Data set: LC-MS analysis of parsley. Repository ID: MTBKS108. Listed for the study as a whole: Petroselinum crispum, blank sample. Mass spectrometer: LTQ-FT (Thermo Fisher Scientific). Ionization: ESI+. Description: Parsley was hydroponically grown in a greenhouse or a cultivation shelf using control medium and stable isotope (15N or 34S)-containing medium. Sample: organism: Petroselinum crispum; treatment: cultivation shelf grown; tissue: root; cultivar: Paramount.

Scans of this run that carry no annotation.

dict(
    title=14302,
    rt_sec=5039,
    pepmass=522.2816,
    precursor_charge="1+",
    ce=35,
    mz=np.array([337.318, 338.373, 452.465, 478.348, 505.297, 506.327]),
    intensity=np.array([50, 100, 5, 3, 27, 27])
)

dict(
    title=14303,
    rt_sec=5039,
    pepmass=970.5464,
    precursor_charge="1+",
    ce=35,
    mz=np.array([421.305, 591.620, 802.438, 808.454, 841.590, 865.665, 867.413, 881.580, 895.833, 897.708, 923.535, 925.598, 951.366, 952.049]),
    intensity=np.array([40, 59, 40, 43, 100, 46, 67, 44, 61, 57, 71, 65, 58, 69])
)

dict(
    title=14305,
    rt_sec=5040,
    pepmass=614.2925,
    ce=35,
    mz=np.array([369.145, 413.418, 429.407, 453.029, 467.238, 481.404, 511.723, 530.770, 540.986, 553.359, 581.455, 595.401, 596.363, 597.382]),
    intensity=np.array([27, 20, 24, 27, 30, 32, 24, 20, 20, 36, 40, 100, 66, 50])
)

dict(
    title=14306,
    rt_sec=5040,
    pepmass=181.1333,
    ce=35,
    mz=np.array([111.021, 125.076, 138.071, 139.024, 163.040, 165.060]),
    intensity=np.array([7, 7, 30, 100, 5, 3])
)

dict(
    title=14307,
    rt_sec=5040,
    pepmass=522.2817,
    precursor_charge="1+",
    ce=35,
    mz=np.array([337.368, 339.345, 452.526, 505.277, 506.295, 507.397, 515.137]),
    intensity=np.array([60, 100, 11, 21, 39, 4, 3])
)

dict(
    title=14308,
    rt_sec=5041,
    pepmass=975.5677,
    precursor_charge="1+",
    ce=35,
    mz=np.array([454.173, 502.684, 575.535, 628.412, 726.455, 776.460, 785.306, 788.974, 845.623, 911.478, 917.030, 931.539, 940.370, 957.806]),
    intensity=np.array([83, 46, 44, 42, 39, 40, 40, 49, 67, 38, 54, 39, 81, 100])
)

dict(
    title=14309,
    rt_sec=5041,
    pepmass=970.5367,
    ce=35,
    mz=np.array([494.443, 568.217, 693.767, 817.869, 824.593, 838.683, 843.208, 872.849, 895.902, 903.924, 924.182, 926.075, 952.621, 953.598]),
    intensity=np.array([50, 51, 40, 42, 100, 62, 51, 45, 47, 64, 52, 66, 46, 61])
)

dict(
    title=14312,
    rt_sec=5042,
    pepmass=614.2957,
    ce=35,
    mz=np.array([276.281, 365.096, 425.405, 453.459, 463.502, 483.304, 493.877, 526.591, 529.242, 578.429, 581.526, 585.252, 595.591, 596.532]),
    intensity=np.array([14, 13, 20, 20, 19, 26, 15, 24, 14, 14, 15, 13, 100, 49])
)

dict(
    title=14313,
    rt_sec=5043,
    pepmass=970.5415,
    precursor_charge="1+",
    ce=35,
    mz=np.array([515.142, 609.358, 623.407, 632.048, 767.426, 796.207, 797.542, 825.569, 841.605, 891.571, 895.296, 907.836, 933.299, 952.336]),
    intensity=np.array([24, 22, 45, 29, 21, 34, 41, 26, 26, 52, 42, 58, 54, 100])
)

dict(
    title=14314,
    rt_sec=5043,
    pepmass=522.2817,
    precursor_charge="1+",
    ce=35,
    mz=np.array([337.352, 338.351, 339.309, 505.324, 506.410]),
    intensity=np.array([47, 100, 93, 21, 17])
)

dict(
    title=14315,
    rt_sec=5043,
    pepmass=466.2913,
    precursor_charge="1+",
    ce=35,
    mz=np.array([168.989, 337.388, 389.332, 406.298, 420.265, 425.061, 430.364, 431.152, 434.326, 437.291, 438.368, 447.443, 448.382, 449.266]),
    intensity=np.array([9, 13, 13, 26, 19, 8, 30, 9, 14, 8, 14, 22, 100, 66])
)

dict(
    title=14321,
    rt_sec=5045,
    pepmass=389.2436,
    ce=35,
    mz=np.array([246.167, 290.251, 329.327, 340.226, 357.295, 371.386, 372.290]),
    intensity=np.array([5, 4, 5, 22, 41, 26, 100])
)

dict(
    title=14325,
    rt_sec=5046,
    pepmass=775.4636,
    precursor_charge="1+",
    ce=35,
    mz=np.array([336.287, 515.349, 516.316, 533.422, 757.630]),
    intensity=np.array([4, 4, 5, 100, 8])
)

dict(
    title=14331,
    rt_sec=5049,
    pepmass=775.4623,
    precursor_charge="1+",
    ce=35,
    mz=np.array([516.377, 533.361, 757.558]),
    intensity=np.array([4, 100, 6])
)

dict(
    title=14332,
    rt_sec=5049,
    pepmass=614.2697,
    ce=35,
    mz=np.array([277.276, 311.206, 415.134, 467.513, 543.593, 564.512, 568.357, 570.125, 577.468, 583.421, 595.484, 596.449, 597.525, 604.120]),
    intensity=np.array([21, 20, 25, 19, 22, 18, 24, 18, 18, 16, 95, 100, 41, 17])
)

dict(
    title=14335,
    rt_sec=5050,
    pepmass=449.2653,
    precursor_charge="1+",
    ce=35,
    mz=np.array([169.032, 187.060, 245.213, 263.302, 337.272, 431.127]),
    intensity=np.array([7, 6, 7, 5, 100, 53])
)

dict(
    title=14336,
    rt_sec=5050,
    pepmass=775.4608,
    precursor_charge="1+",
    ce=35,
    mz=np.array([516.320, 533.400, 757.471]),
    intensity=np.array([4, 100, 7])
)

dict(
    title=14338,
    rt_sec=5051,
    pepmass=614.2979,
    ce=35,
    mz=np.array([381.325, 425.351, 472.542, 554.970, 556.420, 567.534, 568.595, 577.140, 582.427, 583.652, 595.450, 596.613, 597.633, 599.923]),
    intensity=np.array([19, 18, 14, 16, 30, 33, 22, 24, 23, 28, 100, 70, 23, 30])
)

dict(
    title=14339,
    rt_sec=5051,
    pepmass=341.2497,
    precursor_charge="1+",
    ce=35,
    mz=np.array([149.029, 177.102, 227.289, 243.144, 244.171, 245.160, 259.261, 269.165, 284.307, 287.126, 307.244, 324.299, 325.273, 326.348]),
    intensity=np.array([8, 21, 7, 7, 6, 41, 8, 4, 5, 6, 5, 54, 100, 7])
)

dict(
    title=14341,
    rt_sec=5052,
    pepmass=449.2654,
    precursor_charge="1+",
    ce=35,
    mz=np.array([169.011, 187.088, 205.102, 245.259, 337.302, 430.674, 431.287]),
    intensity=np.array([8, 11, 4, 7, 100, 16, 33])
)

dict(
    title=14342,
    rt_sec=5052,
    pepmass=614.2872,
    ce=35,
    mz=np.array([237.125, 253.050, 455.108, 482.112, 507.729, 556.319, 568.501, 569.416, 577.289, 581.530, 582.735, 595.300, 596.354, 597.367]),
    intensity=np.array([18, 16, 28, 17, 20, 20, 37, 17, 18, 19, 20, 62, 100, 42])
)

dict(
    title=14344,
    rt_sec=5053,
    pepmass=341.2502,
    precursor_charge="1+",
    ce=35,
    mz=np.array([149.084, 163.166, 177.153, 191.092, 227.162, 243.191, 245.143, 259.225, 269.244, 301.272, 307.303, 314.312, 324.308, 325.272]),
    intensity=np.array([6, 5, 26, 7, 5, 6, 36, 5, 4, 4, 7, 5, 50, 100])
)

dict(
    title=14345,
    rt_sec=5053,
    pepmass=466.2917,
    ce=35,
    mz=np.array([265.285, 314.272, 403.349, 404.918, 406.265, 419.483, 429.448, 430.367, 431.168, 434.228, 435.438, 437.396, 442.832, 449.305]),
    intensity=np.array([19, 20, 29, 22, 52, 40, 27, 40, 36, 26, 21, 28, 27, 100])
)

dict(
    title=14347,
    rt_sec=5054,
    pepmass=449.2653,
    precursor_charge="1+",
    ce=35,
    mz=np.array([169.037, 187.045, 205.019, 245.254, 263.166, 296.275, 337.406, 389.299, 391.305, 420.351, 430.475, 431.299]),
    intensity=np.array([8, 16, 5, 6, 3, 4, 100, 3, 3, 3, 12, 47])
)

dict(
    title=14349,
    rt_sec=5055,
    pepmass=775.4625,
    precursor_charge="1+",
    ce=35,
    mz=np.array([336.156, 387.306, 517.456, 533.385, 534.401, 757.769, 758.618]),
    intensity=np.array([3, 4, 3, 100, 56, 3, 3])
)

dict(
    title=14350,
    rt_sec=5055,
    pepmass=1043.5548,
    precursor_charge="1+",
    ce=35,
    mz=np.array([454.194, 522.083, 560.212, 833.672, 877.866, 887.568, 942.689, 944.865, 980.924, 982.838, 1005.399, 1012.662, 1024.562, 1025.804]),
    intensity=np.array([26, 33, 26, 36, 36, 52, 28, 71, 99, 60, 29, 28, 60, 100])
)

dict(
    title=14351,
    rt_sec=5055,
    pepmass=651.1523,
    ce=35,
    mz=np.array([271.076, 409.365, 433.263, 509.374, 510.486, 519.300, 565.206, 591.555, 619.301, 632.638, 633.600]),
    intensity=np.array([100, 4, 6, 13, 6, 64, 4, 4, 4, 10, 17])
)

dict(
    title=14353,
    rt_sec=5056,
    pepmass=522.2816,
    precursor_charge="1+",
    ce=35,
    mz=np.array([337.300, 503.688, 504.387]),
    intensity=np.array([100, 3, 10])
)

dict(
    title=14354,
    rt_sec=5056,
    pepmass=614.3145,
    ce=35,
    mz=np.array([313.263, 483.375, 524.738, 556.151, 573.115, 581.287, 583.958, 585.626, 586.531, 587.205, 595.476, 596.524, 599.609, 604.533]),
    intensity=np.array([21, 21, 22, 32, 34, 18, 19, 22, 34, 27, 71, 100, 23, 18])
)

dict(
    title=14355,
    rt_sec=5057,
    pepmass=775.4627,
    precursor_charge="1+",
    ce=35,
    mz=np.array([336.145, 387.362, 515.476, 516.288, 533.350, 534.401, 757.665, 758.597]),
    intensity=np.array([4, 3, 4, 5, 100, 48, 5, 5])
)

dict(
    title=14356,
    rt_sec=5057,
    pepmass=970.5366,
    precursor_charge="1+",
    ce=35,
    mz=np.array([520.620, 581.077, 591.970, 715.425, 721.405, 803.879, 840.329, 842.425, 875.974, 897.937, 924.366, 935.660, 952.928, 953.538]),
    intensity=np.array([50, 32, 24, 27, 39, 25, 26, 45, 28, 31, 37, 29, 100, 93])
)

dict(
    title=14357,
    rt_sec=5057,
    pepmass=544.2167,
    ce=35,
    mz=np.array([191.031, 207.945, 241.047, 268.727, 275.248, 301.168, 457.462, 476.909, 497.664, 498.431, 508.933, 525.516, 526.320, 535.081]),
    intensity=np.array([32, 78, 100, 16, 16, 64, 14, 18, 11, 14, 26, 18, 22, 10])
)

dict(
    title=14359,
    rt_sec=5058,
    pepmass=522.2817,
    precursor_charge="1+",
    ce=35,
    mz=np.array([337.308, 504.382]),
    intensity=np.array([100, 9])
)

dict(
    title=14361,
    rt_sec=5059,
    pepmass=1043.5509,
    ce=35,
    mz=np.array([411.491, 443.226, 611.303, 701.342, 744.912, 833.865, 896.510, 923.739, 933.749, 998.548, 999.938, 1007.362, 1025.215, 1026.041]),
    intensity=np.array([35, 47, 50, 28, 52, 36, 30, 75, 31, 41, 39, 31, 100, 70])
)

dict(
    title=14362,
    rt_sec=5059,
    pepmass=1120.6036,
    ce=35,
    mz=np.array([679.378, 851.458, 879.511, 943.286, 948.583, 989.978, 1000.593, 1015.340, 1062.981, 1084.590, 1087.645, 1088.566, 1101.499, 1102.279]),
    intensity=np.array([23, 18, 19, 43, 20, 18, 69, 63, 46, 37, 47, 22, 100, 29])
)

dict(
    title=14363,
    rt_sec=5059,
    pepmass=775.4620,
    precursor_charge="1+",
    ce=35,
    mz=np.array([516.415, 533.367, 534.471, 757.771, 758.640]),
    intensity=np.array([3, 100, 40, 3, 6])
)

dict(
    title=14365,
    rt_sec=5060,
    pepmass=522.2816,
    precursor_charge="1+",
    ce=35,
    mz=np.array([337.310, 503.579, 504.308]),
    intensity=np.array([100, 4, 10])
)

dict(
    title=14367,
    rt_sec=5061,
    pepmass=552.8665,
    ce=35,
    mz=np.array([403.414, 404.367, 405.294, 406.381, 423.355, 479.386, 493.547, 494.501, 507.330, 509.336, 516.772, 534.367, 535.242, 543.771]),
    intensity=np.array([32, 19, 100, 32, 15, 15, 23, 14, 24, 20, 16, 63, 90, 22])
)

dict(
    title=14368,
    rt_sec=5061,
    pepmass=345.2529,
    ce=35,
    mz=np.array([148.115, 161.114, 162.052, 174.119, 188.032, 189.099, 205.083, 206.142, 207.114, 286.291, 309.291, 326.363, 327.295, 328.324]),
    intensity=np.array([22, 20, 83, 16, 26, 28, 37, 40, 32, 98, 20, 26, 42, 100])
)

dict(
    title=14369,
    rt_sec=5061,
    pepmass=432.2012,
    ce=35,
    mz=np.array([153.109, 162.055, 168.975, 204.130, 216.128, 238.001, 244.026, 264.304, 280.119, 286.300, 314.265, 372.318, 413.308, 414.391]),
    intensity=np.array([11, 10, 10, 18, 19, 13, 25, 25, 17, 8, 100, 9, 11, 20])
)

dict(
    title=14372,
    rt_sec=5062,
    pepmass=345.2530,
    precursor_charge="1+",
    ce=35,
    mz=np.array([148.105, 160.071, 161.155, 162.068, 174.172, 188.036, 189.095, 205.044, 206.106, 207.097, 286.260, 309.279, 327.405, 328.299]),
    intensity=np.array([25, 17, 24, 87, 18, 29, 39, 42, 46, 37, 100, 16, 36, 100])
)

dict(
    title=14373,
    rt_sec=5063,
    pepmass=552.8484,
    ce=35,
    mz=np.array([235.299, 403.338, 404.143, 405.389, 423.311, 478.182, 491.481, 507.495, 509.327, 518.109, 520.215, 525.579, 534.377, 535.470]),
    intensity=np.array([9, 16, 18, 100, 9, 13, 10, 16, 11, 12, 9, 10, 60, 31])
)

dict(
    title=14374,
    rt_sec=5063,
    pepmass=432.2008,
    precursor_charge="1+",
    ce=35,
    mz=np.array([153.114, 162.021, 188.171, 204.159, 216.135, 238.120, 244.056, 254.157, 262.043, 264.193, 280.218, 296.270, 314.292, 414.276]),
    intensity=np.array([11, 9, 8, 16, 21, 16, 16, 11, 9, 28, 13, 10, 100, 24])
)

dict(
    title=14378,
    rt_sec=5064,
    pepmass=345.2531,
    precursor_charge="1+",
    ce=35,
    mz=np.array([147.987, 159.969, 161.034, 162.119, 174.054, 188.062, 189.039, 205.049, 206.133, 207.186, 286.245, 300.338, 327.259, 328.307]),
    intensity=np.array([22, 20, 13, 92, 20, 23, 33, 40, 46, 32, 96, 15, 27, 100])
)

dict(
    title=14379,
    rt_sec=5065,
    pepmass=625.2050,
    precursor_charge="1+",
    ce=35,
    mz=np.array([240.999, 349.283, 384.220, 486.488, 487.259, 495.212, 504.308, 505.232, 523.858, 561.366, 564.303, 565.926, 606.430, 607.312]),
    intensity=np.array([11, 16, 16, 37, 48, 10, 47, 15, 9, 14, 11, 12, 40, 100])
)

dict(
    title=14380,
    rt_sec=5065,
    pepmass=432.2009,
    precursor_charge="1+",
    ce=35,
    mz=np.array([153.061, 162.062, 204.099, 216.000, 244.116, 262.008, 263.270, 264.100, 272.177, 280.091, 314.247, 372.245, 413.384, 414.319]),
    intensity=np.array([14, 11, 19, 21, 25, 15, 14, 31, 13, 19, 100, 10, 14, 17])
)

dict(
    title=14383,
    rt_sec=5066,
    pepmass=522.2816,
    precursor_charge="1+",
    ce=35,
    mz=np.array([337.333, 338.346, 504.270, 505.312]),
    intensity=np.array([100, 33, 17, 7])
)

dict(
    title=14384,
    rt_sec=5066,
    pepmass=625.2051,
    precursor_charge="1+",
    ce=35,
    mz=np.array([241.182, 349.178, 366.837, 384.240, 443.121, 485.914, 487.075, 504.190, 505.101, 579.190, 589.314, 592.933, 606.507, 607.320]),
    intensity=np.array([14, 31, 26, 40, 17, 27, 96, 80, 26, 12, 13, 14, 31, 100])
)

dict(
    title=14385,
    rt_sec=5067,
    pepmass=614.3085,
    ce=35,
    mz=np.array([272.161, 395.434, 425.354, 510.958, 515.236, 516.596, 540.449, 553.680, 567.920, 578.436, 581.948, 595.664, 596.485, 597.300]),
    intensity=np.array([33, 30, 28, 39, 38, 35, 39, 40, 38, 28, 38, 100, 61, 47])
)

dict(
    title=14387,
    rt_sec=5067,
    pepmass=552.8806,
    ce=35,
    mz=np.array([321.399, 403.338, 404.345, 405.366, 406.402, 423.017, 465.069, 493.512, 495.526, 507.345, 509.515, 516.666, 534.401, 535.454]),
    intensity=np.array([12, 11, 23, 84, 12, 20, 14, 22, 10, 18, 11, 12, 71, 100])
)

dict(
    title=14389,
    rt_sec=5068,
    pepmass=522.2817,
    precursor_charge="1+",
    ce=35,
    mz=np.array([337.334, 338.326, 504.230, 505.303]),
    intensity=np.array([100, 47, 16, 9])
)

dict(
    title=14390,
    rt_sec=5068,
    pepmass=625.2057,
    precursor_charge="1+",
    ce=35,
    mz=np.array([241.175, 349.187, 373.378, 384.134, 443.303, 486.528, 487.311, 504.193, 505.276, 579.633, 581.271, 589.263, 606.751, 607.464]),
    intensity=np.array([27, 55, 11, 55, 15, 72, 100, 66, 30, 14, 11, 11, 85, 92])
)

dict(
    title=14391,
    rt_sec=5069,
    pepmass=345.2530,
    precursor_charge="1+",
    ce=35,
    mz=np.array([148.018, 160.036, 161.040, 162.036, 174.095, 188.059, 189.048, 205.058, 206.113, 207.065, 286.221, 287.275, 328.202, 329.295]),
    intensity=np.array([24, 20, 16, 100, 21, 33, 38, 44, 47, 38, 99, 25, 97, 27])
)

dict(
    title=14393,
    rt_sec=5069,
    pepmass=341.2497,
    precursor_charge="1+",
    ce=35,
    mz=np.array([121.118, 135.008, 149.143, 217.200, 231.190, 245.213, 305.369, 323.296]),
    intensity=np.array([5, 6, 4, 4, 4, 4, 4, 100])
)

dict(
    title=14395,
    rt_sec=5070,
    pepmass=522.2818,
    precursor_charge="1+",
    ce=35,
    mz=np.array([337.358, 338.369, 504.317, 505.302]),
    intensity=np.array([100, 59, 16, 10])
)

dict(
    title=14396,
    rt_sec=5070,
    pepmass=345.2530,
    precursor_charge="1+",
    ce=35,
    mz=np.array([148.138, 160.065, 162.047, 163.035, 174.009, 188.061, 189.071, 205.037, 206.081, 207.114, 286.278, 287.341, 328.301, 329.334]),
    intensity=np.array([21, 21, 90, 16, 19, 28, 36, 43, 52, 38, 100, 28, 92, 24])
)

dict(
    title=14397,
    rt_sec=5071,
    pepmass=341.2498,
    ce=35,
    mz=np.array([121.043, 135.129, 149.018, 217.100, 231.224, 247.216, 323.297]),
    intensity=np.array([5, 7, 4, 4, 3, 8, 100])
)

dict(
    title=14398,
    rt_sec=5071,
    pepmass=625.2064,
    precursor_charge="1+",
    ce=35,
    mz=np.array([241.146, 349.238, 384.330, 443.505, 444.267, 486.439, 487.146, 488.058, 505.222, 579.325, 581.396, 594.525, 607.251, 608.477]),
    intensity=np.array([20, 14, 8, 11, 11, 9, 75, 24, 15, 9, 11, 7, 100, 46])
)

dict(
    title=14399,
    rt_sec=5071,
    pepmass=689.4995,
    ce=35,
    mz=np.array([310.237, 346.826, 383.102, 459.716, 477.434, 489.119, 509.510, 543.299, 583.369, 605.622, 606.621, 629.626, 632.260, 671.367]),
    intensity=np.array([14, 15, 15, 10, 10, 11, 14, 11, 22, 15, 23, 18, 12, 100])
)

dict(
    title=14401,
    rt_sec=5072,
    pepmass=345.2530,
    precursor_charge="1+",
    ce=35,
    mz=np.array([148.017, 159.979, 161.158, 162.046, 174.072, 188.007, 189.048, 205.072, 206.077, 207.099, 286.252, 287.254, 328.257, 329.299]),
    intensity=np.array([26, 22, 24, 93, 20, 28, 42, 47, 49, 38, 100, 26, 99, 28])
)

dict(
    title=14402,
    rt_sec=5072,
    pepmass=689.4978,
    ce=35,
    mz=np.array([269.266, 387.395, 390.702, 415.355, 474.424, 604.423, 606.631, 617.631, 622.212, 637.350, 645.261, 653.161, 670.982, 671.633]),
    intensity=np.array([9, 10, 12, 9, 9, 16, 27, 11, 13, 9, 10, 16, 25, 100])
)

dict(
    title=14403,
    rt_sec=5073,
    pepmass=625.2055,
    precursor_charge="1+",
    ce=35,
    mz=np.array([241.098, 349.148, 442.074, 443.379, 469.407, 486.962, 488.022, 504.489, 505.218, 561.367, 565.431, 598.100, 607.215, 608.420]),
    intensity=np.array([15, 17, 10, 14, 12, 95, 24, 12, 17, 12, 23, 10, 100, 50])
)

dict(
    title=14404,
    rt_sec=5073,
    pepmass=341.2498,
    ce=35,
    mz=np.array([121.076, 135.117, 149.144, 217.181, 231.172, 247.294, 305.217, 323.275]),
    intensity=np.array([5, 6, 3, 5, 4, 7, 3, 100])
)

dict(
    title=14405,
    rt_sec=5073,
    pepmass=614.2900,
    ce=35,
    mz=np.array([441.455, 453.323, 483.211, 516.362, 540.405, 541.221, 553.665, 564.346, 567.474, 575.930, 595.657, 596.463, 597.443, 600.077]),
    intensity=np.array([13, 12, 11, 15, 13, 23, 11, 12, 21, 18, 100, 52, 25, 13])
)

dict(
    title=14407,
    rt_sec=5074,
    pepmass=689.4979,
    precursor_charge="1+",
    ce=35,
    mz=np.array([428.483, 504.429, 507.211, 590.317, 593.988, 606.450, 616.590, 629.431, 631.373, 636.040, 643.441, 645.399, 670.381, 671.514]),
    intensity=np.array([13, 18, 12, 14, 15, 13, 12, 17, 18, 13, 14, 12, 20, 100])
)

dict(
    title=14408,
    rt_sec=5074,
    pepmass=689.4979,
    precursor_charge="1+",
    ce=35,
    mz=np.array([448.543, 525.337, 548.751, 563.492, 574.480, 619.359, 631.786, 633.422, 640.781, 657.966, 671.513, 672.544, 673.707, 683.288]),
    intensity=np.array([45, 16, 14, 15, 15, 16, 13, 11, 12, 17, 39, 100, 68, 11])
)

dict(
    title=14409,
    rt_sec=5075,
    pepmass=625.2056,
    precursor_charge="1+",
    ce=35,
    mz=np.array([241.174, 349.227, 367.364, 469.341, 487.074, 488.060, 506.148, 561.439, 565.534, 579.293, 589.236, 590.544, 607.353, 608.420]),
    intensity=np.array([24, 21, 11, 9, 100, 39, 9, 13, 10, 9, 23, 15, 84, 65])
)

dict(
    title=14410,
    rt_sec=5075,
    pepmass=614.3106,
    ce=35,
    mz=np.array([272.054, 396.407, 467.538, 483.252, 511.657, 540.144, 541.352, 542.355, 569.506, 577.592, 585.214, 585.821, 595.746, 596.661]),
    intensity=np.array([22, 14, 13, 14, 17, 27, 26, 23, 13, 15, 13, 12, 100, 41])
)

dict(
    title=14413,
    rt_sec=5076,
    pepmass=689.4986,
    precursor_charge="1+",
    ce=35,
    mz=np.array([428.353, 431.281, 448.394, 457.787, 479.901, 495.200, 519.532, 531.276, 571.459, 602.487, 634.682, 658.288, 671.774, 672.705]),
    intensity=np.array([9, 23, 100, 8, 20, 10, 10, 8, 11, 8, 17, 11, 20, 74])
)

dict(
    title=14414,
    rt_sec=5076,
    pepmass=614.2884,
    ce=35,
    mz=np.array([240.092, 271.992, 383.415, 425.344, 441.071, 516.603, 525.368, 540.475, 542.159, 554.934, 569.484, 595.464, 596.239, 597.448]),
    intensity=np.array([19, 27, 21, 21, 23, 24, 20, 21, 20, 34, 29, 91, 100, 36])
)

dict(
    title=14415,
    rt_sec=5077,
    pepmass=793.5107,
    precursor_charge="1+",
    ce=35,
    mz=np.array([339.399, 409.236, 453.533, 463.413, 550.496, 551.488, 719.674, 733.316, 735.701, 749.667, 757.332, 765.506, 773.735, 775.256]),
    intensity=np.array([20, 29, 30, 18, 51, 18, 30, 24, 26, 33, 36, 23, 17, 100])
)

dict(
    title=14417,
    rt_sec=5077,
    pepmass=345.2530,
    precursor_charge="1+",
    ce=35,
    mz=np.array([148.005, 161.056, 162.097, 163.082, 188.018, 189.054, 190.061, 205.087, 206.083, 207.111, 208.138, 287.281, 329.322, 330.367]),
    intensity=np.array([17, 20, 63, 53, 17, 33, 19, 19, 45, 49, 25, 94, 100, 18])
)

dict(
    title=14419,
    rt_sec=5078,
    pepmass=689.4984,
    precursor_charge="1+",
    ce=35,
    mz=np.array([275.092, 345.285, 409.322, 448.471, 510.181, 517.952, 525.532, 591.519, 607.527, 654.126, 666.783, 671.872, 672.654, 673.659]),
    intensity=np.array([7, 10, 7, 100, 17, 7, 7, 6, 6, 9, 8, 39, 51, 12])
)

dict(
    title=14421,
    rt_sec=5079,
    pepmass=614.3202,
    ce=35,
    mz=np.array([339.379, 516.383, 521.788, 526.286, 527.471, 529.574, 540.438, 541.159, 554.584, 569.417, 585.777, 595.494, 596.468, 597.281]),
    intensity=np.array([15, 19, 17, 20, 16, 15, 31, 30, 20, 15, 29, 100, 71, 20])
)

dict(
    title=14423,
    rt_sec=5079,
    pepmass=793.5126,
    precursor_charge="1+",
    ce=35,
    mz=np.array([252.998, 465.971, 532.524, 551.251, 591.568, 634.622, 648.403, 692.557, 696.784, 705.181, 708.872, 759.290, 775.156, 776.300]),
    intensity=np.array([30, 40, 30, 37, 37, 32, 37, 36, 31, 55, 36, 33, 100, 52])
)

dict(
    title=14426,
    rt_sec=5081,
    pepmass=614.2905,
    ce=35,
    mz=np.array([345.366, 467.509, 500.721, 525.337, 541.396, 553.397, 567.465, 568.544, 577.675, 578.679, 595.278, 596.499, 597.587, 604.586]),
    intensity=np.array([18, 19, 21, 38, 36, 26, 25, 32, 25, 38, 53, 100, 26, 19])
)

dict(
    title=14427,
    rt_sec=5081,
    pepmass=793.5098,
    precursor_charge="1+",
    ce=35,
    mz=np.array([377.137, 409.266, 479.573, 491.099, 563.650, 567.720, 620.660, 714.380, 734.982, 746.866, 755.258, 761.575, 774.699, 775.567]),
    intensity=np.array([29, 79, 27, 35, 27, 34, 26, 36, 33, 27, 42, 49, 36, 100])
)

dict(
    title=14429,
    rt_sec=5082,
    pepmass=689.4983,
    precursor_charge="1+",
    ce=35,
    mz=np.array([252.184, 345.342, 361.214, 448.437, 449.460, 471.406, 545.947, 619.658, 624.283, 640.725, 658.812, 663.441, 672.630, 673.472]),
    intensity=np.array([19, 15, 16, 100, 55, 17, 16, 25, 17, 16, 31, 19, 22, 59])
)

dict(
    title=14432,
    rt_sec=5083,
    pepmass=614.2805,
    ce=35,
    mz=np.array([396.325, 403.322, 471.187, 515.415, 516.310, 541.495, 552.379, 553.570, 567.406, 569.203, 570.347, 595.455, 596.441, 597.327]),
    intensity=np.array([28, 24, 30, 25, 39, 24, 27, 26, 41, 34, 51, 100, 52, 47])
)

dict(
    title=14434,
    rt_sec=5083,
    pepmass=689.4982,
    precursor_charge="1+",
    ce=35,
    mz=np.array([398.317, 431.727, 448.361, 449.420, 490.450, 518.944, 538.042, 546.336, 577.690, 607.000, 608.924, 645.283, 647.637, 673.603]),
    intensity=np.array([15, 11, 100, 41, 11, 12, 13, 14, 12, 13, 13, 13, 17, 49])
)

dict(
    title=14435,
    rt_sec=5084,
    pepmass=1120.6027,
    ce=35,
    mz=np.array([408.081, 496.341, 643.195, 717.991, 757.334, 758.480, 760.976, 811.809, 978.920, 990.037, 1016.592, 1073.455, 1077.656, 1102.046]),
    intensity=np.array([55, 50, 47, 51, 23, 43, 19, 41, 30, 37, 66, 100, 51, 35])
)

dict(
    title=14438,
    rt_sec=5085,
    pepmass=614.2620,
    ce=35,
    mz=np.array([311.211, 381.315, 441.382, 470.847, 541.595, 548.982, 553.512, 555.423, 569.483, 581.474, 595.565, 596.655, 597.526, 604.534]),
    intensity=np.array([37, 34, 45, 26, 23, 24, 44, 28, 31, 36, 100, 55, 31, 25])
)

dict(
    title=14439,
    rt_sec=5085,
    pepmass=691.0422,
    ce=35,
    mz=np.array([345.379, 346.426, 399.396, 430.059, 431.199, 448.326, 460.526, 545.686, 546.464, 647.654, 659.971, 672.375, 673.635, 683.901]),
    intensity=np.array([46, 70, 6, 6, 8, 100, 6, 10, 6, 26, 14, 19, 24, 6])
)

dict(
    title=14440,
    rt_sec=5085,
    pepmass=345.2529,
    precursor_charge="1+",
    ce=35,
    mz=np.array([148.006, 149.148, 161.112, 162.054, 163.071, 189.096, 190.060, 205.106, 206.068, 207.125, 208.142, 287.286, 329.319, 330.292]),
    intensity=np.array([19, 15, 22, 58, 52, 33, 19, 19, 46, 45, 24, 100, 100, 14])
)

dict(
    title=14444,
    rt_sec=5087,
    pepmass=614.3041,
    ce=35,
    mz=np.array([311.242, 523.619, 530.982, 537.213, 541.416, 553.475, 554.628, 558.228, 569.291, 583.200, 595.565, 596.360, 597.323, 605.041]),
    intensity=np.array([32, 45, 41, 30, 51, 30, 44, 32, 36, 34, 95, 100, 35, 37])
)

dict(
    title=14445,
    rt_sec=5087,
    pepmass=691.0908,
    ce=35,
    mz=np.array([269.264, 276.071, 345.289, 346.401, 448.336, 449.487, 520.474, 567.659, 628.417, 633.274, 646.210, 647.550, 672.592, 673.649]),
    intensity=np.array([7, 7, 39, 47, 100, 14, 4, 4, 6, 10, 9, 10, 39, 29])
)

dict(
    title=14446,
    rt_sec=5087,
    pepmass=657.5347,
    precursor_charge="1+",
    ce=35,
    mz=np.array([244.284, 329.350, 345.312, 405.329, 447.467, 460.455, 474.479, 475.402, 489.512, 519.566, 598.729, 638.730, 639.626, 640.649]),
    intensity=np.array([14, 15, 11, 8, 10, 9, 58, 19, 8, 16, 21, 15, 100, 38])
)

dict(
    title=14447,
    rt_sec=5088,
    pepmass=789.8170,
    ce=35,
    mz=np.array([445.902, 539.223, 547.386, 606.700, 611.194, 629.687, 658.989, 713.400, 733.767, 743.507, 745.671, 766.284, 771.441, 772.622]),
    intensity=np.array([11, 12, 100, 10, 9, 9, 16, 9, 15, 8, 12, 8, 83, 16])
)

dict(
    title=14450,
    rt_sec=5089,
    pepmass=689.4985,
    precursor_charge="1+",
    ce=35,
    mz=np.array([252.221, 276.138, 318.097, 399.261, 448.435, 449.484, 474.299, 477.550, 546.220, 573.622, 608.662, 631.545, 647.651, 673.259]),
    intensity=np.array([26, 13, 17, 32, 74, 52, 13, 14, 26, 13, 13, 20, 46, 100])
)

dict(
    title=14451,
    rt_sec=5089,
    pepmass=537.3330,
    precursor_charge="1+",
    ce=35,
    mz=np.array([257.099, 281.235, 307.318, 325.343, 408.379, 410.417, 475.309, 492.950, 493.599, 501.412, 502.501, 518.705, 519.473, 520.503]),
    intensity=np.array([13, 14, 12, 18, 100, 62, 13, 45, 98, 96, 32, 16, 88, 16])
)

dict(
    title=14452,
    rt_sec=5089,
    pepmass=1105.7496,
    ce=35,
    mz=np.array([375.264, 753.141, 763.639, 772.903, 801.646, 938.959, 1016.436, 1060.532, 1074.365, 1086.861, 1087.706]),
    intensity=np.array([53, 82, 26, 23, 39, 16, 69, 91, 100, 53, 30])
)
